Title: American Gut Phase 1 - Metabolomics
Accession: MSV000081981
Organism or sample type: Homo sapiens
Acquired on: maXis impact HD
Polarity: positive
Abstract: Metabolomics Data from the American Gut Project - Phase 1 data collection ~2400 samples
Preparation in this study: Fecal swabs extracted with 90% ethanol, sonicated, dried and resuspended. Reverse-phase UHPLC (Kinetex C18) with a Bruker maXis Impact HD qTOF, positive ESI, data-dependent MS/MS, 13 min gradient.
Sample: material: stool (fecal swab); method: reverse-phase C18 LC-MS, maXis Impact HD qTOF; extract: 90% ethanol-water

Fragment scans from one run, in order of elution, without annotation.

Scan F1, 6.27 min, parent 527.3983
picco 89.060: 3, picco 133.086: 3, picco 227.201: 100, picco 228.205: 15, picco 509.370: 17,
picco 510.374: 5, picco 527.399: 6

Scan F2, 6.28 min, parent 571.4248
picco 89.060: 4, picco 133.086: 3, picco 227.201: 100, picco 228.204: 14, picco 553.395: 15,
picco 554.397: 4, picco 571.424: 9

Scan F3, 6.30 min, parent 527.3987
picco 89.060: 3, picco 133.086: 4, picco 227.201: 100, picco 228.204: 16, picco 509.369: 18,
picco 510.372: 5, picco 527.400: 6

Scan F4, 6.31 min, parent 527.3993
picco 89.060: 3, picco 133.086: 3, picco 177.112: 2, picco 227.201: 100, picco 228.204: 15,
picco 509.369: 18, picco 510.373: 6, picco 527.400: 6

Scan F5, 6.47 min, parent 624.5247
picco 323.256: 100, picco 324.259: 19, picco 325.262: 3, picco 540.009: 3, picco 622.029: 47

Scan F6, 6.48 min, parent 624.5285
picco 323.256: 100, picco 324.259: 18, picco 325.266: 3, picco 393.971: 2, picco 477.990: 2,
picco 540.009: 4, picco 558.019: 2, picco 622.029: 63

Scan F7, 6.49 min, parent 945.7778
picco 345.238: 100, picco 346.241: 15, picco 347.241: 3, picco 641.507: 2, picco 645.505: 20,
picco 646.514: 9, picco 647.502: 3

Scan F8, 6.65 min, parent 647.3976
picco 89.056: 2, picco 133.087: 2, picco 227.201: 6, picco 228.203: 3, picco 255.234: 2,
picco 321.237: 3, picco 325.270: 2, picco 347.137: 2, picco 350.271: 2, picco 351.161: 2,
picco 352.281: 2, picco 353.181: 2, picco 371.185: 10, picco 591.317: 3, picco 644.438: 3,
picco 645.413: 13, picco 645.875: 2, picco 647.399: 100

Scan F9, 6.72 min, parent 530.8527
picco 89.060: 4, picco 133.086: 16, picco 135.117: 4, picco 177.112: 6, picco 221.140: 6,
picco 231.212: 5, picco 232.132: 6, picco 254.147: 8, picco 255.232: 100, picco 256.237: 22,
picco 257.236: 5, picco 298.169: 3, picco 367.111: 3, picco 457.279: 8, picco 522.341: 5,
picco 522.842: 5, picco 529.305: 27, picco 530.854: 13

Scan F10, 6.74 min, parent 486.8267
picco 89.059: 11, picco 95.085: 2, picco 133.084: 8, picco 177.113: 5, picco 188.105: 2,
picco 191.180: 2, picco 211.206: 8, picco 255.233: 100, picco 256.235: 13, picco 257.241: 3,
picco 413.253: 3, picco 457.275: 2, picco 478.317: 3, picco 478.808: 4, picco 485.304: 16

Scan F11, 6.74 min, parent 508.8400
picco 85.102: 2, picco 89.060: 12, picco 133.085: 15, picco 166.090: 5, picco 177.114: 5,
picco 227.201: 64, picco 228.206: 7, picco 255.233: 100, picco 256.235: 28, picco 315.214: 3,
picco 447.276: 2, picco 500.325: 5, picco 500.832: 2, picco 506.336: 2, picco 507.296: 9,
picco 508.836: 6

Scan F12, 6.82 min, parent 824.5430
picco 255.232: 4, picco 256.235: 2, picco 257.239: 2, picco 595.332: 3, picco 820.593: 3,
picco 821.593: 2, picco 824.544: 100

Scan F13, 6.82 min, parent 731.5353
picco 89.059: 5, picco 133.086: 6, picco 177.112: 3, picco 255.232: 100, picco 256.235: 18,
picco 257.239: 2, picco 507.278: 2, picco 713.506: 7, picco 714.509: 3, picco 731.533: 20

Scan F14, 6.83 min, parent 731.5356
picco 89.060: 5, picco 133.086: 6, picco 177.112: 3, picco 255.233: 100, picco 256.236: 17,
picco 507.280: 2, picco 713.506: 11, picco 714.510: 4, picco 731.536: 31

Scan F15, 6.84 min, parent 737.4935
picco 735.488: 100, picco 737.494: 10

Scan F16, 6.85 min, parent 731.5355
picco 89.060: 5, picco 133.086: 6, picco 177.112: 2, picco 255.232: 100, picco 256.236: 19,
picco 713.506: 6, picco 714.509: 3, picco 731.534: 18

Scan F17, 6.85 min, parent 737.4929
picco 735.487: 100, picco 737.494: 11

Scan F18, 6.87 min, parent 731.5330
picco 89.060: 4, picco 133.086: 6, picco 255.232: 100, picco 256.236: 17, picco 257.239: 2,
picco 713.504: 6, picco 714.507: 3, picco 731.535: 20

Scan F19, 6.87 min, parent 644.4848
picco 89.060: 5, picco 133.086: 4, picco 177.112: 2, picco 255.232: 100, picco 256.236: 18,
picco 419.224: 2, picco 625.454: 12, picco 626.456: 5, picco 642.479: 44, picco 644.485: 4

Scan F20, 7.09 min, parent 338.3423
picco 93.071: 7, picco 97.069: 8, picco 114.088: 8, picco 123.117: 7, picco 125.094: 6,
picco 141.131: 10, picco 153.161: 7, picco 177.161: 6, picco 200.917: 7, picco 207.208: 7,
picco 219.115: 8, picco 242.241: 7, picco 268.300: 9, picco 303.303: 11, picco 320.356: 7,
picco 321.319: 12, picco 336.289: 9, picco 338.339: 100

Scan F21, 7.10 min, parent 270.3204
picco 113.134: 5, picco 115.112: 5, picco 121.086: 5, picco 228.232: 5, picco 268.300: 4,
picco 270.317: 100

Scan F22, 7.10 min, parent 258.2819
picco 85.103: 14, picco 125.095: 13, picco 139.038: 8, picco 140.083: 14, picco 161.134: 16,
picco 201.107: 12, picco 232.114: 14, picco 240.066: 12, picco 256.266: 26, picco 258.281: 100

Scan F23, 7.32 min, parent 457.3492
picco 83.086: 3, picco 89.061: 7, picco 95.085: 3, picco 133.087: 4, picco 158.110: 3,
picco 175.115: 3, picco 199.087: 2, picco 257.271: 3, picco 283.212: 2, picco 283.265: 17,
picco 283.318: 3, picco 284.267: 8, picco 288.269: 2, picco 306.835: 3, picco 307.275: 3,
picco 441.341: 6, picco 455.346: 3, picco 457.349: 100

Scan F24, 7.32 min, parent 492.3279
picco 81.069: 3, picco 85.099: 2, picco 89.060: 10, picco 133.085: 5, picco 166.087: 3,
picco 171.138: 14, picco 172.139: 3, picco 177.112: 7, picco 188.098: 3, picco 199.167: 3,
picco 239.234: 5, picco 255.234: 5, picco 283.176: 2, picco 283.264: 100, picco 284.266: 19,
picco 285.270: 3, picco 377.213: 4, picco 490.398: 3

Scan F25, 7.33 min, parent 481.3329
picco 87.043: 3, picco 89.059: 20, picco 95.085: 2, picco 131.068: 2, picco 133.085: 18,
picco 155.100: 2, picco 177.111: 11, picco 178.114: 2, picco 239.237: 2, picco 283.263: 100,
picco 284.268: 17, picco 479.334: 13

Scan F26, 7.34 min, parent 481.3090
picco 87.042: 2, picco 89.059: 13, picco 95.087: 2, picco 131.071: 2, picco 133.086: 15,
picco 177.112: 8, picco 178.114: 1, picco 221.140: 5, picco 239.238: 3, picco 265.165: 2,
picco 283.264: 65, picco 284.266: 15, picco 441.270: 1, picco 479.330: 3, picco 481.308: 100

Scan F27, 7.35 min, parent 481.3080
picco 87.045: 2, picco 89.060: 12, picco 109.102: 2, picco 133.086: 12, picco 134.089: 2,
picco 177.114: 8, picco 199.173: 2, picco 221.142: 3, picco 239.238: 5, picco 283.263: 71,
picco 284.267: 14, picco 481.307: 100

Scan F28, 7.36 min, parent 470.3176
picco 85.101: 2, picco 87.045: 2, picco 89.060: 5, picco 95.085: 5, picco 109.101: 4,
picco 133.086: 6, picco 166.094: 2, picco 188.105: 2, picco 210.118: 3, picco 232.134: 2,
picco 239.236: 4, picco 283.263: 100, picco 284.264: 11, picco 289.161: 2, picco 467.274: 2,
picco 470.317: 9

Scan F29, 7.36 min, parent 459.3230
picco 87.043: 3, picco 89.060: 21, picco 111.117: 3, picco 133.085: 26, picco 177.110: 11,
picco 178.117: 2, picco 239.233: 3, picco 265.165: 2, picco 283.210: 2, picco 283.263: 100,
picco 284.267: 23, picco 457.349: 13

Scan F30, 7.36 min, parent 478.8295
picco 81.073: 3, picco 87.043: 6, picco 89.060: 14, picco 102.066: 2, picco 123.121: 3,
picco 133.086: 19, picco 155.097: 3, picco 177.110: 7, picco 210.115: 2, picco 239.238: 11,
picco 255.242: 2, picco 283.263: 100, picco 284.267: 17, picco 285.270: 3, picco 351.238: 2

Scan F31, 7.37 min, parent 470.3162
picco 87.045: 3, picco 89.060: 11, picco 95.083: 3, picco 109.102: 3, picco 123.118: 3,
picco 133.084: 12, picco 137.137: 2, picco 144.077: 4, picco 166.091: 7, picco 177.111: 3,
picco 188.104: 2, picco 210.115: 4, picco 239.234: 5, picco 283.263: 100, picco 284.266: 23,
picco 285.267: 2, picco 467.287: 4, picco 470.318: 10

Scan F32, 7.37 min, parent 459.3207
picco 89.059: 14, picco 109.100: 2, picco 131.069: 2, picco 133.086: 28, picco 135.104: 3,
picco 155.096: 3, picco 175.093: 2, picco 177.114: 13, picco 221.138: 6, picco 239.239: 6,
picco 283.265: 100, picco 284.268: 22, picco 285.266: 3, picco 371.241: 3, picco 457.287: 2,
picco 457.351: 7

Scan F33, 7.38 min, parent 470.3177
picco 81.064: 3, picco 89.058: 6, picco 90.063: 4, picco 97.101: 4, picco 122.107: 3,
picco 133.085: 6, picco 166.092: 7, picco 188.104: 5, picco 205.096: 3, picco 210.116: 3,
picco 239.234: 6, picco 249.269: 3, picco 253.157: 3, picco 283.265: 100, picco 284.268: 31,
picco 468.285: 3, picco 468.323: 4, picco 470.313: 8

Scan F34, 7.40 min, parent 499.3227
picco 177.164: 2, picco 188.105: 2, picco 199.167: 2, picco 214.134: 1, picco 239.233: 2,
picco 255.229: 2, picco 261.254: 3, picco 283.265: 17, picco 284.268: 9, picco 286.691: 1,
picco 321.291: 3, picco 441.316: 2, picco 492.332: 2, picco 496.304: 3, picco 496.416: 2,
picco 497.323: 2, picco 497.354: 4, picco 499.326: 100

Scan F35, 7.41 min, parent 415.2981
picco 81.071: 12, picco 85.068: 5, picco 85.101: 6, picco 89.061: 24, picco 133.086: 28,
picco 137.136: 6, picco 150.057: 6, picco 151.064: 5, picco 177.115: 5, picco 239.237: 8,
picco 240.115: 6, picco 283.262: 100, picco 283.323: 5, picco 284.266: 15, picco 296.690: 5,
picco 355.280: 6, picco 397.366: 5, picco 413.267: 7

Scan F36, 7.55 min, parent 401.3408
picco 85.104: 6, picco 90.054: 6, picco 109.065: 6, picco 120.083: 30, picco 131.049: 8,
picco 137.061: 100, picco 149.136: 6, picco 163.077: 13, picco 166.086: 29, picco 171.125: 7,
picco 177.093: 28, picco 191.109: 14, picco 192.113: 6, picco 193.121: 7, picco 275.204: 9,
picco 283.261: 55, picco 284.269: 8, picco 401.339: 9

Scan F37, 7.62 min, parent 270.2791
picco 85.101: 1, picco 97.098: 1, picco 109.095: 1, picco 123.080: 1, picco 143.107: 2,
picco 156.011: 1, picco 158.054: 1, picco 167.144: 2, picco 212.881: 1, picco 267.088: 2,
picco 270.282: 100

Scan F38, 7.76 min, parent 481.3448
picco 87.046: 1, picco 133.088: 1, picco 194.123: 1, picco 206.120: 2, picco 220.138: 1,
picco 228.137: 1, picco 255.228: 1, picco 257.166: 1, picco 277.264: 1, picco 303.314: 1,
picco 341.310: 1, picco 419.310: 1, picco 461.196: 1, picco 464.390: 5, picco 465.406: 1,
picco 479.326: 2, picco 479.393: 1, picco 481.350: 100

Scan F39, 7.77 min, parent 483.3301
picco 87.047: 3, picco 95.088: 3, picco 289.284: 3, picco 336.237: 3, picco 464.400: 4,
picco 466.317: 2, picco 480.387: 3, picco 481.297: 3, picco 481.350: 100

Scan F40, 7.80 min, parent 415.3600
picco 93.070: 4, picco 95.085: 4, picco 111.117: 5, picco 119.090: 4, picco 125.134: 8,
picco 150.060: 7, picco 151.076: 100, picco 152.077: 8, picco 156.177: 4, picco 161.135: 4,
picco 165.089: 6, picco 177.090: 10, picco 191.105: 39, picco 273.221: 7, picco 287.249: 4,
picco 309.279: 18, picco 310.282: 4, picco 413.280: 5

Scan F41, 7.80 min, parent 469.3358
picco 85.019: 7, picco 132.075: 6, picco 165.159: 6, picco 185.155: 6, picco 187.038: 58,
picco 188.910: 6, picco 189.047: 6, picco 205.099: 15, picco 205.197: 7, picco 228.210: 6,
picco 289.287: 30, picco 349.328: 6, picco 378.306: 6, picco 410.322: 7, picco 427.127: 6,
picco 466.325: 16, picco 467.375: 6, picco 469.337: 100

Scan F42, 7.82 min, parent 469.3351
picco 79.055: 8, picco 83.084: 7, picco 98.104: 8, picco 117.060: 9, picco 123.114: 7,
picco 124.123: 6, picco 135.078: 6, picco 167.141: 6, picco 173.129: 8, picco 187.034: 29,
picco 188.038: 10, picco 188.068: 11, picco 205.097: 7, picco 210.180: 7, picco 285.132: 7,
picco 425.377: 6, picco 466.324: 15, picco 469.341: 100

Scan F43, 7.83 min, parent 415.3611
picco 81.071: 3, picco 83.088: 5, picco 116.069: 4, picco 121.100: 4, picco 151.077: 100,
picco 151.165: 3, picco 152.078: 10, picco 177.126: 5, picco 191.108: 20, picco 205.127: 5,
picco 247.251: 3, picco 255.213: 4, picco 273.220: 4, picco 309.265: 4, picco 311.304: 4,
picco 317.245: 5, picco 368.319: 4, picco 415.364: 16

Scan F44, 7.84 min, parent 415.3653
picco 104.052: 10, picco 107.091: 4, picco 123.079: 6, picco 130.084: 4, picco 145.065: 5,
picco 151.076: 100, picco 152.077: 13, picco 161.132: 7, picco 176.085: 6, picco 177.091: 6,
picco 177.110: 4, picco 191.107: 13, picco 205.092: 4, picco 205.119: 5, picco 224.114: 4,
picco 273.223: 5, picco 311.268: 5, picco 345.334: 4

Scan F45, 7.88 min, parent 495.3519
picco 87.045: 3, picco 89.060: 21, picco 131.068: 2, picco 133.085: 29, picco 171.138: 7,
picco 175.097: 3, picco 177.112: 15, picco 178.118: 3, picco 199.124: 4, picco 221.140: 5,
picco 227.204: 3, picco 267.270: 3, picco 309.190: 2, picco 311.294: 100, picco 312.298: 23,
picco 313.302: 3

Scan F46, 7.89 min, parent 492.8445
picco 89.060: 20, picco 90.064: 3, picco 95.086: 4, picco 102.069: 3, picco 131.069: 4,
picco 133.085: 22, picco 171.138: 4, picco 175.102: 3, picco 177.113: 17, picco 199.167: 3,
picco 221.139: 4, picco 227.203: 3, picco 267.267: 3, picco 297.278: 9, picco 298.285: 3,
picco 311.295: 100, picco 312.298: 16

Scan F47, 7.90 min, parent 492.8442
picco 89.060: 19, picco 90.063: 2, picco 133.085: 21, picco 171.136: 2, picco 177.114: 10,
picco 221.139: 4, picco 227.200: 3, picco 265.162: 3, picco 267.266: 3, picco 297.280: 3,
picco 298.283: 3, picco 311.295: 100, picco 312.298: 15

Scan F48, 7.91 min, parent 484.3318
picco 81.070: 3, picco 85.100: 2, picco 89.061: 5, picco 95.086: 6, picco 111.119: 3,
picco 123.118: 3, picco 133.085: 9, picco 144.077: 3, picco 166.096: 4, picco 188.106: 4,
picco 210.115: 2, picco 232.132: 3, picco 267.270: 9, picco 311.295: 100, picco 312.298: 27,
picco 313.305: 3, picco 481.354: 3, picco 482.401: 17

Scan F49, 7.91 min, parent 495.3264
picco 89.060: 30, picco 90.064: 3, picco 133.086: 30, picco 134.091: 3, picco 177.113: 12,
picco 221.136: 5, picco 267.273: 2, picco 311.295: 100, picco 312.299: 29, picco 313.303: 3,
picco 495.323: 81

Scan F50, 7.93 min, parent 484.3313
picco 85.103: 4, picco 89.060: 10, picco 95.085: 4, picco 97.099: 3, picco 109.102: 4,
picco 117.090: 3, picco 133.089: 5, picco 144.078: 5, picco 166.092: 5, picco 188.105: 8,
picco 249.261: 5, picco 267.271: 11, picco 311.294: 100, picco 312.298: 22, picco 313.278: 3,
picco 464.387: 4, picco 482.259: 3, picco 482.400: 11

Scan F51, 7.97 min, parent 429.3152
picco 89.059: 46, picco 95.084: 10, picco 97.106: 10, picco 133.086: 46, picco 171.135: 13,
picco 177.113: 31, picco 227.192: 7, picco 249.261: 6, picco 265.170: 6, picco 267.267: 19,
picco 283.178: 8, picco 311.295: 100, picco 312.297: 28, picco 409.350: 7, picco 411.363: 6,
picco 415.252: 6, picco 427.326: 6, picco 427.359: 16

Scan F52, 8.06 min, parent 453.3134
picco 98.985: 54, picco 117.092: 38, picco 133.081: 32, picco 173.116: 34, picco 179.138: 35,
picco 196.957: 42, picco 201.964: 29, picco 218.027: 49, picco 274.176: 25, picco 278.978: 28,
picco 299.229: 35, picco 311.300: 100, picco 334.318: 46, picco 380.320: 37, picco 410.273: 40,
picco 437.347: 42

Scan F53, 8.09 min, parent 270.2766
picco 83.085: 9, picco 177.130: 4, picco 181.194: 3, picco 270.279: 100

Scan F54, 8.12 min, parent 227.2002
picco 153.052: 12, picco 227.202: 100

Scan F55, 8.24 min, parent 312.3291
picco 81.070: 3, picco 85.097: 3, picco 86.104: 2, picco 93.073: 4, picco 125.063: 4,
picco 126.004: 2, picco 237.119: 3, picco 237.158: 6, picco 270.276: 7, picco 294.196: 2,
picco 308.280: 2, picco 312.327: 100

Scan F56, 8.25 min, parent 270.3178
picco 151.146: 100

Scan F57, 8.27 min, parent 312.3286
picco 85.102: 4, picco 89.061: 4, picco 116.108: 4, picco 119.003: 4, picco 129.074: 4,
picco 155.102: 5, picco 161.094: 3, picco 170.182: 3, picco 210.058: 5, picco 265.141: 5,
picco 270.277: 7, picco 275.199: 5, picco 276.169: 4, picco 294.192: 7, picco 294.291: 4,
picco 295.287: 3, picco 310.311: 7, picco 312.329: 100

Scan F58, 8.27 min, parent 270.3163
picco 204.025: 6, picco 270.318: 100

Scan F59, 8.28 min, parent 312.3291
picco 138.038: 3, picco 142.951: 3, picco 209.118: 2, picco 294.190: 6, picco 310.306: 4,
picco 312.325: 100

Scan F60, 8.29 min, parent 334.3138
picco 81.033: 15, picco 89.055: 7, picco 124.072: 8, picco 126.088: 9, picco 147.126: 8,
picco 165.115: 7, picco 191.143: 5, picco 205.121: 6, picco 232.232: 9, picco 266.286: 9,
picco 288.881: 6, picco 319.220: 12, picco 334.309: 100

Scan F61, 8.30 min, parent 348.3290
picco 86.100: 100, picco 137.092: 53, picco 165.160: 49, picco 184.072: 60, picco 346.300: 47

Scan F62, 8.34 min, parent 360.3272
picco 81.070: 9, picco 95.048: 13, picco 95.087: 12, picco 97.099: 15, picco 98.059: 12,
picco 107.084: 9, picco 135.115: 13, picco 138.088: 7, picco 164.102: 10, picco 168.140: 9,
picco 180.129: 8, picco 222.180: 10, picco 292.297: 9, picco 306.285: 9, picco 358.241: 9,
picco 358.337: 10, picco 358.372: 13, picco 360.323: 100

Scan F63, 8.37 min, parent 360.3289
picco 121.105: 6, picco 135.075: 6, picco 175.146: 4, picco 187.852: 6, picco 213.209: 5,
picco 221.154: 5, picco 231.075: 4, picco 249.178: 5, picco 250.051: 4, picco 262.220: 6,
picco 291.248: 5, picco 316.293: 5, picco 341.312: 5, picco 343.249: 5, picco 347.162: 6,
picco 358.334: 6, picco 358.367: 10, picco 360.327: 100

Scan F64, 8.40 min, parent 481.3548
picco 109.099: 5, picco 160.076: 6, picco 171.106: 5, picco 211.150: 7, picco 219.198: 5,
picco 347.080: 5, picco 348.345: 6, picco 352.268: 6, picco 353.301: 5, picco 382.203: 6,
picco 409.269: 6, picco 444.358: 11, picco 449.322: 9, picco 464.384: 19, picco 465.390: 11,
picco 479.353: 10, picco 479.525: 7, picco 481.348: 100

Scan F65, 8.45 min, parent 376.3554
picco 87.043: 9, picco 89.060: 6, picco 110.097: 6, picco 111.027: 10, picco 151.097: 8,
picco 153.091: 8, picco 166.119: 6, picco 178.169: 7, picco 210.185: 9, picco 214.074: 8,
picco 221.228: 6, picco 227.204: 10, picco 278.275: 5, picco 306.275: 8, picco 327.315: 5,
picco 374.299: 13, picco 376.360: 100

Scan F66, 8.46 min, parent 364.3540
picco 81.080: 10, picco 97.065: 9, picco 98.062: 11, picco 123.022: 7, picco 149.111: 7,
picco 171.145: 8, picco 223.245: 14, picco 234.862: 12, picco 322.316: 8, picco 335.233: 9,
picco 362.343: 6, picco 362.776: 5, picco 364.356: 100

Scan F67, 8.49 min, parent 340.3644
picco 83.087: 18, picco 97.103: 10, picco 99.118: 15, picco 111.118: 17, picco 114.091: 14,
picco 115.094: 15, picco 121.103: 10, picco 125.094: 12, picco 157.148: 19, picco 185.187: 9,
picco 251.233: 12, picco 254.282: 15, picco 284.294: 61, picco 299.322: 14, picco 321.321: 39,
picco 323.319: 12, picco 338.346: 100

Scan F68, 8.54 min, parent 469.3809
picco 83.085: 2, picco 97.097: 2, picco 133.085: 1, picco 219.126: 1, picco 255.230: 1,
picco 381.382: 2, picco 435.343: 2, picco 436.138: 2, picco 443.268: 2, picco 449.435: 1,
picco 453.388: 1, picco 456.384: 2, picco 466.310: 2, picco 466.502: 2, picco 467.335: 23,
picco 467.477: 2, picco 467.802: 2, picco 469.387: 100

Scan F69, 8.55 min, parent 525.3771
picco 135.111: 8, picco 183.182: 7, picco 188.077: 6, picco 222.126: 7, picco 227.199: 10,
picco 234.220: 6, picco 243.214: 6, picco 257.195: 6, picco 394.675: 8, picco 410.994: 7,
picco 505.465: 8, picco 522.386: 11, picco 522.432: 11, picco 522.487: 9, picco 522.589: 9,
picco 523.344: 10, picco 523.437: 11, picco 525.378: 100

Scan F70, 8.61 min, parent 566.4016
picco 145.102: 5, picco 163.153: 4, picco 175.137: 5, picco 177.110: 6, picco 185.132: 3,
picco 199.172: 6, picco 221.146: 3, picco 227.202: 100, picco 228.204: 20, picco 271.231: 5,
picco 282.284: 6, picco 283.286: 5, picco 310.308: 16, picco 311.297: 13, picco 353.205: 4,
picco 491.418: 3, picco 564.460: 5, picco 564.504: 5

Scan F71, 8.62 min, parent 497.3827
picco 81.071: 3, picco 85.103: 4, picco 102.068: 3, picco 115.054: 6, picco 116.050: 3,
picco 123.110: 3, picco 160.076: 80, picco 161.077: 10, picco 177.104: 16, picco 178.103: 4,
picco 195.132: 3, picco 272.255: 3, picco 394.344: 3, picco 482.467: 7, picco 494.494: 3,
picco 494.570: 7, picco 495.583: 5, picco 497.382: 100

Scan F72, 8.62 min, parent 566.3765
picco 83.091: 4, picco 89.062: 4, picco 133.086: 9, picco 177.114: 10, picco 183.177: 7,
picco 199.167: 6, picco 200.174: 3, picco 227.202: 100, picco 228.207: 13, picco 255.228: 6,
picco 282.280: 8, picco 283.264: 5, picco 309.328: 5, picco 310.311: 13, picco 311.295: 13,
picco 476.362: 5, picco 563.376: 4, picco 566.371: 44

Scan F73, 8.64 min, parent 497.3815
picco 98.986: 13, picco 117.060: 4, picco 132.076: 6, picco 155.010: 4, picco 156.182: 4,
picco 160.075: 70, picco 161.080: 7, picco 176.081: 4, picco 229.053: 4, picco 401.238: 4,
picco 420.352: 4, picco 482.400: 9, picco 482.451: 4, picco 494.555: 4, picco 494.582: 4,
picco 495.398: 5, picco 495.566: 6, picco 497.384: 100

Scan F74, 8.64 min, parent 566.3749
picco 89.060: 4, picco 107.047: 6, picco 109.100: 6, picco 133.086: 8, picco 160.978: 4,
picco 183.174: 5, picco 227.202: 100, picco 228.204: 16, picco 255.210: 5, picco 256.239: 5,
picco 282.275: 14, picco 283.268: 6, picco 310.309: 8, picco 563.424: 4, picco 563.895: 7,
picco 564.410: 9, picco 564.482: 4, picco 566.370: 83
